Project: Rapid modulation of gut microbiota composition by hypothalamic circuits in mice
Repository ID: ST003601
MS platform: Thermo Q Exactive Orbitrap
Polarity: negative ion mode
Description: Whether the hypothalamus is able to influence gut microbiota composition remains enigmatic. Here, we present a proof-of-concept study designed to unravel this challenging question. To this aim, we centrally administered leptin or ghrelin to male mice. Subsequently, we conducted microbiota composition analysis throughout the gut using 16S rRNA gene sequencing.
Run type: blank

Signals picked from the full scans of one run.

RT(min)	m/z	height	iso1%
11.76	68.996	3.2e5	-
11.86	520.909	1.8e5	-
11.92	384.935	5.5e5	9
11.97	91.004	2.1e8	-
11.97	129.977	2.0e6	-
11.97	316.948	9.5e5	7
11.97	452.923	3.4e5	9
11.97	401.926	1.9e5	-
12.07	248.960	1.3e6	-
12.07	180.974	9.2e5	-
12.07	333.938	3.0e5	-
12.13	92.008	4.6e6	-
12.23	90.981	4.3e5	-
12.23	91.028	3.7e5	-
12.29	238.932	1.7e5	-
12.34	146.967	9.5e6	-
12.34	265.950	2.2e5	-
12.39	91.004	1.9e8	-
12.45	61.988	4.5e6	-
12.45	90.981	2.7e5	-
12.55	68.996	3.1e5	-
12.61	146.967	1.2e7	0
12.87	130.993	2.5e5	-
12.87	66.010	1.8e5	-
12.93	146.967	1.2e7	-
12.98	93.009	2.1e6	-
12.98	197.964	2.7e5	-
13.09	61.988	5.5e6	-
13.09	91.028	4.0e5	-
13.14	91.004	2.1e8	2
13.14	128.037	6.2e6	5
13.14	135.033	5.1e5	-
13.14	102.021	3.6e5	-
13.14	68.996	3.5e5	-
13.14	116.037	2.7e5	-
13.14	142.052	2.0e5	-
13.14	130.052	1.7e5	-
13.24	61.988	5.8e6	-
13.24	91.028	3.9e5	-
13.30	313.931	1.8e5	25
